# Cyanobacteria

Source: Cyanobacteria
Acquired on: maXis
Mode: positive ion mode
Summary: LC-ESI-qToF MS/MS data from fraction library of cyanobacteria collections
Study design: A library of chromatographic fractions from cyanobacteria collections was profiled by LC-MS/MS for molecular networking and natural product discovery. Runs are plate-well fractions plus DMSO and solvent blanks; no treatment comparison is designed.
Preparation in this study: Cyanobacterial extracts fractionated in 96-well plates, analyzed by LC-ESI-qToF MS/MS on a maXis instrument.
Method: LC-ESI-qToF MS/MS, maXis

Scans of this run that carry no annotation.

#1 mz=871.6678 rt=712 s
pk 156.992 28; pk 207.127 25; pk 226.953 124; pk 232.177 25; pk 237.176 28; pk 250.170 25; pk 293.203 26; pk 300.246 32; pk 319.217 27; pk 362.924 70; pk 379.220 32; pk 393.286 28; pk 430.914 78; pk 431.183 28; pk 457.325 26; pk 498.905 27; pk 501.985 27; pk 520.236 31; pk 533.255 482; pk 534.258 151; pk 535.261 46; pk 560.236 30; pk 566.890 37; pk 592.268 451; pk 593.276 1000; pk 594.279 458; pk 595.280 48; pk 634.874 29; pk 634.988 27; pk 651.485 29; pk 652.506 26; pk 811.105 32; pk 867.571 26; pk 869.264 26; pk 869.648 32; pk 870.084 29

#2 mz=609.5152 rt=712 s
pk 121.097 270; pk 155.083 264; pk 161.133 233; pk 163.152 249; pk 176.100 307; pk 184.107 333; pk 187.136 217; pk 200.055 259; pk 207.132 264; pk 265.171 228; pk 270.973 249; pk 279.194 1000; pk 282.315 825; pk 283.318 249; pk 284.295 344; pk 306.240 228; pk 336.930 233; pk 343.220 228; pk 353.246 328; pk 362.378 243; pk 364.331 254; pk 372.305 317; pk 379.918 233; pk 493.555 217; pk 549.435 376; pk 557.490 280; pk 565.538 259; pk 577.449 233; pk 589.445 217; pk 592.490 238; pk 606.434 619; pk 606.647 264; pk 607.411 317; pk 607.469 333; pk 607.619 466; pk 607.677 344

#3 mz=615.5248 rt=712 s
pk 136.116 412; pk 158.962 804; pk 165.123 422; pk 209.110 412; pk 211.042 441; pk 226.952 1000; pk 235.130 892; pk 253.118 402; pk 273.159 461; pk 279.200 666; pk 284.294 412; pk 285.143 470; pk 291.271 529; pk 313.216 402; pk 318.222 392; pk 325.210 392; pk 333.178 510; pk 344.233 617; pk 357.162 402; pk 359.217 843; pk 361.235 461; pk 374.254 470; pk 380.295 431; pk 427.341 422; pk 482.898 431; pk 513.386 470; pk 528.541 412; pk 532.863 490; pk 537.217 412; pk 578.391 422; pk 582.392 412; pk 597.516 402; pk 611.459 598; pk 611.932 705; pk 612.452 617; pk 613.439 588

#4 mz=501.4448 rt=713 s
pk 90.978 73; pk 144.994 76; pk 158.964 130; pk 170.157 86; pk 176.044 81; pk 188.100 87; pk 201.125 65; pk 219.117 81; pk 220.109 68; pk 226.951 1000; pk 227.954 68; pk 228.951 100; pk 229.082 82; pk 252.871 71; pk 263.127 62; pk 276.229 70; pk 277.143 59; pk 287.213 70; pk 294.936 122; pk 307.227 71; pk 327.235 117; pk 340.099 63; pk 341.260 71; pk 360.298 57; pk 362.933 74; pk 363.929 132; pk 388.847 67; pk 431.915 60; pk 441.361 62; pk 454.848 63; pk 455.510 60; pk 464.956 62; pk 498.404 59; pk 498.540 59; pk 499.326 65; pk 499.392 70

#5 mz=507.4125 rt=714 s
pk 130.966 361; pk 158.967 463; pk 159.117 417; pk 163.152 444; pk 176.147 417; pk 203.182 361; pk 226.952 361; pk 231.099 1000; pk 240.269 407; pk 250.136 528; pk 255.292 380; pk 256.301 583; pk 271.311 398; pk 277.223 352; pk 279.187 371; pk 283.181 519; pk 292.195 398; pk 307.230 417; pk 362.723 398; pk 371.158 973; pk 384.228 361; pk 389.174 389; pk 392.305 361; pk 404.917 574; pk 439.228 417; pk 440.154 472; pk 446.064 435; pk 451.485 407; pk 457.960 519; pk 467.264 389; pk 486.512 444; pk 504.406 889; pk 505.236 482; pk 505.330 444; pk 505.421 621; pk 505.528 371

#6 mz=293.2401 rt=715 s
pk 90.976 261; pk 100.079 168; pk 139.823 119; pk 158.964 1000; pk 158.991 142; pk 160.135 210; pk 179.046 132; pk 190.150 123; pk 193.084 135; pk 193.111 190; pk 226.950 568; pk 237.136 119; pk 273.218 152; pk 275.123 142; pk 291.122 145; pk 291.158 155; pk 291.191 135; pk 291.228 132

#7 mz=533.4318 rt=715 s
pk 79.014 230; pk 131.087 217; pk 158.966 199; pk 159.116 186; pk 175.789 257; pk 199.007 221; pk 222.090 195; pk 222.155 292; pk 226.950 1000; pk 249.153 181; pk 254.249 230; pk 256.008 230; pk 263.126 190; pk 279.195 611; pk 282.283 199; pk 284.293 319; pk 291.166 217; pk 294.158 230; pk 295.952 186; pk 307.315 204; pk 357.148 230; pk 382.833 252; pk 430.923 195; pk 449.332 341; pk 453.799 261; pk 519.551 186; pk 526.130 208; pk 529.870 186; pk 530.526 212; pk 531.388 390; pk 531.439 283; pk 531.534 243

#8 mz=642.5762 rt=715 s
pk 121.102 255; pk 157.102 439; pk 163.074 241; pk 185.957 217; pk 206.123 226; pk 226.954 377; pk 234.189 241; pk 238.210 222; pk 241.198 231; pk 247.132 316; pk 257.149 396; pk 273.146 344; pk 287.170 231; pk 287.234 226; pk 302.208 302; pk 313.174 311; pk 336.923 392; pk 342.313 307; pk 359.210 330; pk 386.303 1000; pk 387.308 547; pk 447.907 231; pk 497.396 236; pk 505.868 217; pk 507.359 236; pk 508.367 236; pk 509.350 217; pk 515.364 226; pk 570.747 283; pk 577.427 561; pk 585.425 302; pk 610.482 354; pk 639.404 255; pk 639.470 953; pk 640.451 977; pk 640.940 533

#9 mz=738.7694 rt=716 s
pk 119.082 243; pk 147.118 225; pk 170.212 239; pk 175.111 197; pk 194.086 197; pk 198.135 225; pk 223.037 197; pk 226.954 1000; pk 231.139 239; pk 241.078 248; pk 243.121 266; pk 245.148 243; pk 261.147 206; pk 341.206 206; pk 346.234 293; pk 349.262 234; pk 353.252 211; pk 353.828 206; pk 362.924 399; pk 387.249 206; pk 400.271 206; pk 430.916 651; pk 456.310 257; pk 467.424 239; pk 498.898 390; pk 539.444 211; pk 605.913 220; pk 695.533 211; pk 724.539 206; pk 734.536 252; pk 735.366 206; pk 735.495 816; pk 735.561 316; pk 735.998 431; pk 736.497 564; pk 736.674 798

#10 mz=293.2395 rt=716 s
pk 90.975 216; pk 93.911 68; pk 108.958 87; pk 114.104 68; pk 158.966 776; pk 159.966 85; pk 160.134 110; pk 161.135 81; pk 179.107 91; pk 179.822 87; pk 222.114 70; pk 223.124 72; pk 226.950 1000; pk 227.959 163; pk 241.765 89; pk 269.747 78; pk 273.216 70; pk 291.154 275; pk 291.192 229

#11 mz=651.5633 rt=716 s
pk 111.094 62; pk 123.113 65; pk 134.079 65; pk 194.158 68; pk 225.033 71; pk 226.954 156; pk 233.149 113; pk 236.102 68; pk 243.951 95; pk 247.166 157; pk 267.162 65; pk 268.298 71; pk 275.162 66; pk 277.187 62; pk 279.193 175; pk 282.313 101; pk 308.869 71; pk 311.293 90; pk 339.327 62; pk 342.207 79; pk 343.222 95; pk 346.251 77; pk 362.920 84; pk 371.251 66; pk 378.910 65; pk 422.257 164; pk 447.914 68; pk 460.319 62; pk 583.432 179; pk 584.436 75; pk 608.478 79; pk 609.505 117; pk 610.508 73; pk 634.506 99; pk 648.471 182; pk 649.480 1000

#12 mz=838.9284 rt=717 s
pk 48.073 65; pk 142.087 69; pk 143.077 75; pk 158.961 120; pk 214.171 63; pk 226.951 1000; pk 227.956 71; pk 265.963 75; pk 279.201 80; pk 291.192 63; pk 293.255 77; pk 294.947 143; pk 295.953 84; pk 307.214 117; pk 318.089 66; pk 357.190 66; pk 362.927 280; pk 430.913 145; pk 431.255 81; pk 445.381 68; pk 463.355 66; pk 498.910 75; pk 565.427 83; pk 566.891 273; pk 583.213 96; pk 608.390 86; pk 613.022 83; pk 634.876 137; pk 635.869 66; pk 702.862 160; pk 703.864 78; pk 753.135 77; pk 769.567 66; pk 835.579 101; pk 836.591 102; pk 836.790 84

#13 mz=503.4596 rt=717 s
pk 95.087 86; pk 133.104 86; pk 163.102 66; pk 171.156 66; pk 201.160 71; pk 222.230 77; pk 224.198 62; pk 226.951 127; pk 233.070 62; pk 235.124 141; pk 263.170 77; pk 265.947 67; pk 273.193 66; pk 286.968 99; pk 293.202 76; pk 301.177 61; pk 307.259 74; pk 311.923 82; pk 329.174 72; pk 329.244 1000; pk 330.248 446; pk 331.249 62; pk 352.905 61; pk 364.257 69; pk 369.192 92; pk 371.164 74; pk 388.860 82; pk 407.321 69; pk 430.916 64; pk 439.150 69; pk 462.961 62; pk 500.367 69; pk 501.390 273; pk 501.441 105; pk 501.518 132

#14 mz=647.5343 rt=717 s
pk 117.971 421; pk 124.042 444; pk 191.104 413; pk 201.126 413; pk 207.165 381; pk 219.147 389; pk 226.949 858; pk 233.152 524; pk 247.164 516; pk 248.167 389; pk 273.140 651; pk 275.161 651; pk 279.195 556; pk 288.163 389; pk 289.174 405; pk 300.203 405; pk 313.048 429; pk 313.182 397; pk 318.220 389; pk 323.223 389; pk 343.223 437; pk 401.255 429; pk 403.279 389; pk 411.297 421; pk 447.913 603; pk 528.415 429; pk 551.420 405; pk 566.952 405; pk 583.432 572; pk 609.525 444; pk 611.420 492; pk 629.300 468; pk 644.490 1000; pk 645.447 564; pk 645.485 524; pk 647.541 564

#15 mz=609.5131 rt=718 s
pk 279.194 1000; pk 280.196 115; pk 281.193 25; pk 353.244 220; pk 354.250 50; pk 369.239 23; pk 549.424 54; pk 607.463 24

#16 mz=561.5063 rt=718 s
pk 90.978 40; pk 160.977 36; pk 184.892 26; pk 217.087 36; pk 218.918 50; pk 235.158 29; pk 238.976 26; pk 277.174 38; pk 279.092 35; pk 279.192 338; pk 280.194 103; pk 282.312 28; pk 287.201 46; pk 291.231 30; pk 299.203 28; pk 303.223 26; pk 305.207 36; pk 322.208 28; pk 327.239 26; pk 351.247 26; pk 369.207 30; pk 436.868 27; pk 441.363 27; pk 457.140 28; pk 490.295 30; pk 501.428 42; pk 502.433 45; pk 515.604 29; pk 517.408 30; pk 558.418 26; pk 558.449 40; pk 558.556 106; pk 558.790 31; pk 559.375 90; pk 559.431 1000; pk 559.517 272

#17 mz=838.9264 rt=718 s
pk 143.032 90; pk 146.121 86; pk 158.963 121; pk 226.949 1000; pk 227.954 185; pk 228.963 90; pk 294.941 170; pk 307.224 146; pk 318.184 107; pk 354.885 105; pk 362.925 175; pk 397.268 94; pk 429.934 88; pk 430.910 259; pk 431.916 164; pk 434.302 88; pk 466.839 88; pk 498.900 162; pk 499.903 119; pk 502.424 88; pk 521.408 88; pk 533.384 88; pk 538.419 88; pk 566.889 435; pk 567.897 146; pk 571.466 96; pk 583.428 160; pk 586.462 90; pk 634.868 203; pk 634.980 92; pk 702.226 92; pk 702.862 324; pk 703.865 92; pk 770.836 133; pk 835.602 105; pk 836.586 148

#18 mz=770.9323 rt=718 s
pk 107.140 93; pk 108.082 98; pk 133.063 108; pk 146.119 83; pk 149.000 87; pk 155.074 110; pk 158.965 319; pk 226.949 1000; pk 227.952 91; pk 242.921 87; pk 243.177 83; pk 294.932 128; pk 299.176 106; pk 306.353 124; pk 307.221 83; pk 362.924 329; pk 416.999 91; pk 430.912 586; pk 431.296 91; pk 446.873 93; pk 463.861 102; pk 498.903 323; pk 499.905 140; pk 566.892 415; pk 567.288 96; pk 599.675 87; pk 631.490 85; pk 634.874 339; pk 698.986 85; pk 702.854 167; pk 719.990 91; pk 721.641 85; pk 733.410 85; pk 767.567 85; pk 768.481 87; pk 768.847 93

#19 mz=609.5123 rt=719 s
pk 129.071 25; pk 279.193 1000; pk 280.195 161; pk 281.200 22; pk 284.304 25; pk 353.246 251; pk 354.249 37; pk 473.367 23; pk 607.452 22

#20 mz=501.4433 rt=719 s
pk 121.099 61; pk 158.963 237; pk 163.156 55; pk 170.963 40; pk 184.895 49; pk 222.144 42; pk 225.206 51; pk 226.831 44; pk 226.903 41; pk 226.952 829; pk 227.954 75; pk 248.914 54; pk 265.983 40; pk 266.175 51; pk 287.201 45; pk 305.376 42; pk 308.164 48; pk 329.245 1000; pk 330.248 226; pk 331.011 56; pk 331.245 72; pk 333.278 41; pk 347.295 43; pk 351.818 40; pk 360.428 44; pk 362.927 273; pk 363.658 50; pk 430.923 57; pk 431.927 61; pk 442.346 47; pk 451.390 44; pk 452.392 48; pk 469.381 53; pk 498.585 49; pk 499.419 49; pk 499.454 50

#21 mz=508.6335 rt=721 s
pk 158.967 399; pk 165.129 298; pk 214.163 351; pk 221.949 238; pk 226.947 387; pk 228.163 298; pk 239.922 262; pk 240.267 220; pk 254.290 274; pk 255.296 232; pk 256.296 327; pk 257.303 292; pk 268.299 226; pk 327.228 208; pk 329.244 1000; pk 339.046 244; pk 371.128 244; pk 371.162 232; pk 375.142 250; pk 396.361 214; pk 439.155 214; pk 441.239 208; pk 441.280 208; pk 451.393 292; pk 480.259 232; pk 505.516 226; pk 506.365 196; pk 506.429 256; pk 506.528 345; pk 506.569 381

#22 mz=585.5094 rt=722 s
pk 110.060 31; pk 159.147 32; pk 176.150 30; pk 192.117 34; pk 200.954 29; pk 225.188 28; pk 228.154 28; pk 232.142 29; pk 234.158 41; pk 243.286 29; pk 259.130 49; pk 279.192 1000; pk 279.236 58; pk 279.966 31; pk 280.195 153; pk 280.279 33; pk 281.199 62; pk 287.231 43; pk 291.130 39; pk 327.159 34; pk 327.228 113; pk 328.228 60; pk 329.234 44; pk 343.222 42; pk 356.712 34; pk 366.398 29; pk 447.902 45; pk 500.882 28; pk 521.152 37; pk 539.412 28; pk 543.468 31; pk 553.473 30; pk 582.409 74; pk 582.516 54; pk 582.623 49; pk 583.431 941

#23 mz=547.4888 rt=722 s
pk 95.085 243; pk 105.072 287; pk 107.054 260; pk 209.033 238; pk 212.241 326; pk 217.183 304; pk 249.143 204; pk 259.170 315; pk 277.137 199; pk 279.188 420; pk 280.200 287; pk 293.299 238; pk 293.974 254; pk 297.183 447; pk 298.309 232; pk 351.057 199; pk 351.232 271; pk 355.252 227; pk 377.152 320; pk 435.364 204; pk 457.361 232; pk 464.521 204; pk 472.674 265; pk 478.223 249; pk 481.325 204; pk 485.829 227; pk 492.553 453; pk 497.419 232; pk 511.347 249; pk 530.511 199; pk 532.585 238; pk 544.405 376; pk 544.531 260; pk 545.417 1000; pk 545.589 282

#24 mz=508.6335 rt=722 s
pk 107.081 511; pk 171.135 511; pk 177.162 466; pk 190.164 534; pk 226.945 1000; pk 230.927 523; pk 240.229 420; pk 254.293 409; pk 256.295 534; pk 258.098 545; pk 282.312 432; pk 284.298 409; pk 296.333 466; pk 299.045 420; pk 314.800 523; pk 316.193 466; pk 324.007 409; pk 329.246 443; pk 334.349 420; pk 369.887 466; pk 371.157 455; pk 377.039 602; pk 397.243 443; pk 439.148 807; pk 441.317 398; pk 466.121 488; pk 473.436 420; pk 490.544 557; pk 493.327 398; pk 497.791 443; pk 505.416 443; pk 506.389 477

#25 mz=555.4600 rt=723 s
pk 95.087 61; pk 119.087 68; pk 132.084 72; pk 148.124 64; pk 148.885 72; pk 161.088 64; pk 193.876 90; pk 211.141 62; pk 217.192 153; pk 225.125 83; pk 225.185 96; pk 235.204 114; pk 251.204 64; pk 254.286 71; pk 255.222 62; pk 279.193 1000; pk 280.190 61; pk 281.247 96; pk 303.226 90; pk 317.173 117; pk 318.176 112; pk 345.235 114; pk 348.712 64; pk 352.899 117; pk 354.888 101; pk 386.312 100; pk 387.325 69; pk 390.959 71; pk 416.345 67; pk 464.511 72; pk 491.207 76; pk 514.962 62; pk 552.595 78; pk 552.628 69; pk 553.417 107; pk 553.882 226

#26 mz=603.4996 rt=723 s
pk 148.085 69; pk 157.100 95; pk 158.972 69; pk 159.114 72; pk 224.168 66; pk 226.950 177; pk 254.279 72; pk 263.131 79; pk 279.196 95; pk 297.178 66; pk 299.198 166; pk 300.202 66; pk 321.165 93; pk 321.244 75; pk 325.211 102; pk 326.878 63; pk 327.228 306; pk 327.274 63; pk 328.232 116; pk 331.262 89; pk 341.202 63; pk 343.226 95; pk 353.256 69; pk 362.921 116; pk 393.031 63; pk 456.306 67; pk 507.100 69; pk 520.583 102; pk 530.718 67; pk 535.373 105; pk 586.442 70; pk 600.466 172; pk 601.339 1000; pk 601.434 159; pk 601.579 66; pk 603.501 102

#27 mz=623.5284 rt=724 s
pk 109.062 183; pk 158.961 175; pk 175.035 179; pk 180.182 179; pk 226.948 541; pk 226.971 179; pk 229.197 167; pk 249.117 207; pk 249.759 191; pk 253.135 179; pk 254.199 216; pk 267.126 207; pk 291.190 179; pk 311.294 167; pk 318.205 175; pk 319.226 317; pk 324.189 171; pk 325.329 175; pk 328.091 195; pk 339.345 167; pk 340.359 224; pk 343.220 346; pk 348.180 171; pk 359.219 171; pk 410.498 187; pk 433.302 207; pk 439.316 175; pk 521.582 183; pk 558.558 187; pk 579.666 191; pk 604.493 183; pk 605.472 476; pk 606.454 256; pk 613.316 183; pk 620.456 175; pk 621.440 1000

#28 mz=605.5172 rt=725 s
pk 138.841 112; pk 147.065 72; pk 173.139 93; pk 191.177 83; pk 219.172 75; pk 226.950 86; pk 241.739 67; pk 250.180 70; pk 279.190 1000; pk 282.330 67; pk 285.062 68; pk 299.195 72; pk 301.213 124; pk 302.214 106; pk 305.252 75; pk 306.881 88; pk 307.267 101; pk 312.287 72; pk 325.212 237; pk 326.220 104; pk 327.229 424; pk 327.273 75; pk 329.245 91; pk 331.263 73; pk 349.205 78; pk 353.239 187; pk 472.917 78; pk 528.417 68; pk 534.541 85; pk 574.455 86; pk 586.518 86; pk 588.436 72; pk 588.548 73; pk 601.340 94; pk 602.436 130; pk 603.433 434

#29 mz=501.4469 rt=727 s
pk 105.072 68; pk 146.115 66; pk 150.138 62; pk 158.962 366; pk 184.894 88; pk 195.132 54; pk 226.951 1000; pk 227.234 68; pk 227.965 53; pk 234.115 56; pk 261.210 56; pk 268.965 66; pk 287.931 63; pk 301.212 119; pk 308.221 59; pk 315.229 57; pk 320.220 68; pk 329.246 138; pk 330.249 59; pk 331.248 59; pk 362.926 193; pk 363.924 83; pk 365.095 63; pk 407.290 91; pk 410.445 74; pk 422.341 70; pk 443.411 71; pk 453.452 60; pk 463.232 57; pk 463.365 122; pk 469.383 122; pk 493.019 62; pk 496.587 66; pk 498.405 138; pk 499.412 306

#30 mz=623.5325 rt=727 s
pk 149.057 332; pk 149.098 284; pk 165.084 302; pk 183.115 278; pk 186.024 296; pk 193.169 308; pk 225.115 254; pk 226.947 278; pk 234.121 266; pk 244.142 284; pk 254.294 272; pk 267.271 266; pk 268.160 260; pk 284.176 260; pk 311.225 361; pk 311.297 409; pk 321.135 260; pk 326.211 284; pk 327.082 254; pk 343.226 568; pk 352.886 284; pk 362.921 278; pk 369.241 296; pk 371.257 278; pk 422.881 260; pk 493.572 290; pk 520.581 414; pk 522.810 308; pk 555.416 432; pk 580.364 260; pk 582.893 266; pk 607.400 302; pk 620.445 402; pk 620.486 402; pk 621.382 326; pk 621.447 1000
